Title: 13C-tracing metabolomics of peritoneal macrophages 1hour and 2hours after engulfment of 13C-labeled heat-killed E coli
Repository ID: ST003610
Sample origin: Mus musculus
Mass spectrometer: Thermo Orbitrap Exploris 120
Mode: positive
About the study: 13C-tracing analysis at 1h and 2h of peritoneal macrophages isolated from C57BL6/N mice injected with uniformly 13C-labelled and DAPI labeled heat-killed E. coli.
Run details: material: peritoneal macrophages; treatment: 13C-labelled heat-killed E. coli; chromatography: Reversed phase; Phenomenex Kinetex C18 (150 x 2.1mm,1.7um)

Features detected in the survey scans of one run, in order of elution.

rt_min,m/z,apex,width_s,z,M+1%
3.70,385.178,1.1e5,5,-,-
3.70,388.342,1.0e5,2,-,-
3.70,194.118,7.7e4,3,-,-
3.70,800.558,7.1e4,4,1,53
3.70,909.547,7.1e4,3,-,-
3.70,720.545,6.4e4,4,-,-
3.70,490.345,6.3e4,2,-,-
3.70,848.538,5.5e4,5,-,-
3.70,900.571,5.4e4,5,-,-
3.70,754.566,3.0e5,15,-,-
3.70,148.112,1.5e5,7,-,-
3.70,850.555,9.3e4,5,1,54
3.70,190.159,7.8e4,2,-,-
3.70,108.081,7.4e4,4,-,-
3.70,822.523,5.7e4,5,-,-
3.70,770.510,5.4e4,2,-,-
3.70,118.086,5.7e5,2,-,-
3.70,140.068,4.2e5,2,-,-
3.70,766.538,1.3e5,5,-,-
3.70,824.538,1.2e5,5,1,39
3.70,158.096,7.9e4,2,-,-
3.70,834.526,7.2e4,3,-,-
3.70,86.097,5.3e4,2,-,-
3.71,728.521,2.9e5,4,1,36
3.71,345.898,1.1e5,1,-,-
3.71,83.618,1.0e5,10,-,-
3.71,793.547,9.6e4,3,-,-
3.71,741.525,8.8e4,5,-,-
3.71,833.651,8.6e4,3,-,-
3.71,754.536,5.2e5,3,1,51
3.71,718.539,5.0e5,6,1,46
3.71,811.669,2.9e5,3,-,-
3.71,100.112,2.6e5,1,-,-
3.71,222.954,1.5e5,1,-,-
3.71,230.248,1.4e5,1,-,-
3.71,816.589,1.4e5,3,1,57
3.71,504.343,1.3e5,3,-,-
3.71,791.578,1.2e5,3,-,-
3.71,814.689,1.2e5,4,-,-
3.71,249.915,1.2e5,1,-,-
3.71,304.300,1.1e5,1,-,-
3.71,277.910,1.1e5,1,-,-
3.71,700.528,1.1e5,5,1,62
3.71,530.358,8.8e4,2,-,-
3.71,78.287,7.5e4,2,-,-
3.71,81.619,7.2e4,3,-,-
3.71,819.609,6.6e4,2,-,-
3.71,84.510,6.2e4,4,-,-
3.71,731.607,5.5e4,2,-,-
3.72,244.181,9.5e5,1,-,-
3.72,810.602,9.2e5,6,1,47
3.72,145.170,7.4e5,1,-,-
3.72,216.149,6.8e5,1,-,-
3.72,270.197,4.5e5,1,-,-
3.72,794.607,3.7e5,5,1,57
3.72,744.555,2.5e5,6,-,-
3.72,778.575,2.4e5,7,1,61
3.72,78.175,2.0e5,5,-,-
3.72,813.548,1.4e5,3,-,-
3.72,397.324,1.2e5,1,-,-
3.72,382.927,8.5e4,1,-,-
3.72,81.395,5.6e4,2,-,-
3.72,768.590,6.1e5,5,1,68
3.72,796.587,1.5e5,6,1,47
3.72,306.894,1.3e5,2,-,-
3.73,300.278,2.9e5,1,-,-
3.73,286.906,1.7e5,2,-,-
3.73,746.572,1.6e5,5,-,-
3.73,772.623,1.3e5,2,-,-
3.73,381.330,1.3e5,2,-,-
3.73,200.972,1.2e6,4,-,-
3.73,112.517,1.1e6,3,-,-
3.73,91.009,1.1e6,2,-,-
3.73,706.539,8.0e5,5,1,40
3.73,78.999,7.7e5,3,-,-
3.73,224.989,7.6e5,3,-,-
3.73,101.011,7.2e5,1,-,-
3.73,94.547,6.5e5,2,-,-
3.73,482.361,6.1e5,3,1,23
3.73,190.978,6.0e5,3,-,-
3.73,182.962,6.0e5,4,-,-
3.73,114.558,5.9e5,3,-,-
3.73,102.509,5.1e5,3,-,-
3.73,315.929,5.0e5,2,-,-
3.73,284.620,4.9e5,2,-,-
3.73,284.911,4.6e5,3,-,-
3.73,720.591,4.6e5,4,1,42
3.73,142.984,3.9e5,2,-,-
3.73,221.994,3.8e5,3,-,-
3.73,422.735,3.8e5,2,-,-
3.73,190.490,3.5e5,2,-,-
3.73,408.281,3.3e5,1,-,-
3.73,120.536,3.1e5,3,-,-
3.73,102.553,2.7e5,4,-,-
3.73,343.924,2.7e5,2,-,-
3.73,113.515,2.6e5,3,-,-
3.73,176.952,2.4e5,2,-,-
3.73,74.531,2.4e5,2,-,-
3.73,128.019,2.4e5,2,-,-
3.73,546.354,2.3e5,2,-,-
3.73,134.032,2.1e5,2,-,-
3.73,70.991,1.9e5,1,-,-
3.73,745.594,1.9e5,4,-,-
3.73,252.973,1.7e5,5,-,-
3.73,127.968,1.7e5,1,-,-
3.73,401.217,1.6e5,1,-,-
3.73,398.340,1.5e5,2,-,-
3.73,789.620,1.3e5,3,-,-
3.74,161.970,1.2e6,3,-,-
3.74,145.954,1.2e6,3,-,-
3.74,143.981,1.2e6,2,-,-
3.74,120.026,1.1e6,2,-,-
3.74,185.997,1.1e6,2,-,-
3.74,108.518,1.0e6,3,-,-
3.74,92.504,1.0e6,2,-,-
3.74,354.932,8.9e5,3,1,18
3.74,735.574,7.9e5,6,1,38
3.74,211.011,7.8e5,2,-,-
3.74,123.040,7.5e5,2,-,-
3.74,187.981,6.8e5,3,-,-
3.74,83.536,6.2e5,2,-,-
3.74,83.038,5.6e5,2,-,-
3.74,69.994,5.6e5,4,-,-
3.74,169.046,5.4e5,2,-,-
3.74,101.010,5.1e5,1,-,-
3.74,508.376,4.8e5,4,-,-
3.74,293.885,4.5e5,2,-,-
3.74,133.031,4.4e5,3,-,-
3.74,383.789,4.3e5,2,2,65
3.74,182.022,4.0e5,2,-,-
3.74,134.530,3.6e5,3,-,-
3.74,176.954,3.6e5,1,-,-
3.74,405.740,3.2e5,2,-,-
3.74,309.900,2.8e5,1,-,-
3.74,119.957,2.7e5,3,-,-
3.74,431.214,2.7e5,1,-,-
3.74,747.610,2.6e5,5,-,-
3.74,213.010,2.6e5,2,-,-
3.74,317.925,2.4e5,2,-,-
3.74,257.940,2.1e5,1,-,-
3.74,83.039,2.1e5,4,-,-
3.74,144.989,2.0e5,3,-,-
3.74,178.981,2.0e5,2,-,-
3.74,448.751,2.0e5,2,-,-
3.74,210.013,1.9e5,4,-,-
3.74,446.735,1.9e5,3,-,-
3.74,796.622,1.8e5,4,-,-
3.74,133.030,1.8e5,4,-,-
3.74,174.957,1.1e6,2,-,-
3.74,185.983,1.1e6,2,-,-
3.74,113.518,1.0e6,3,-,-
3.74,332.916,9.1e5,2,-,-
3.74,404.743,7.8e5,3,2,46
3.74,334.912,7.4e5,2,-,-
3.74,291.890,6.9e5,2,-,-
3.74,143.997,5.9e5,1,-,-
3.74,132.032,5.5e5,2,-,-
3.74,395.757,5.4e5,2,2,55
3.74,152.047,5.1e5,3,-,-
3.74,183.010,4.9e5,3,-,-
3.74,163.965,4.6e5,2,-,-
3.74,421.278,4.5e5,3,-,-
3.74,434.735,3.7e5,3,-,-
3.74,273.917,3.6e5,2,-,-
3.74,145.981,3.6e5,3,-,-
3.74,215.983,3.1e5,2,-,-
3.74,424.778,3.0e5,2,-,-
3.74,169.984,2.9e5,3,-,-
3.74,322.888,2.8e5,1,-,-
3.74,478.330,2.6e5,3,-,-
3.74,324.884,2.5e5,1,-,-
3.74,147.952,2.2e5,2,-,-
3.74,113.528,2.1e5,2,-,-
3.74,144.957,2.1e5,2,-,-
3.74,380.251,2.0e5,1,-,-
3.74,326.937,2.0e5,3,-,-
3.74,130.035,1.9e5,2,-,-
3.74,178.949,1.9e5,1,-,-
3.74,452.725,1.7e5,1,-,-
3.74,230.005,1.6e5,2,-,-
3.74,401.761,1.1e6,3,2,58
3.74,181.014,1.1e6,2,-,-
3.74,91.006,6.3e5,2,-,-
3.74,157.989,4.6e5,3,-,-
3.74,112.967,4.1e5,3,-,-
3.74,92.006,4.0e5,2,-,-
3.74,133.975,3.8e5,3,-,-
3.74,98.961,3.7e5,5,-,-
3.74,281.663,3.6e5,3,-,-
3.74,371.766,3.4e5,3,-,-
3.74,102.533,3.3e5,4,-,-
3.74,311.896,3.2e5,1,-,-
3.74,398.762,2.9e5,2,-,-
3.74,385.754,2.8e5,3,-,-
3.74,124.964,2.5e5,2,-,-
3.74,387.733,2.5e5,2,-,-
3.74,249.957,2.3e5,4,-,-
3.74,120.029,1.7e5,2,-,-
3.74,187.995,1.4e5,2,-,-
3.75,181.988,1.2e6,2,1,16
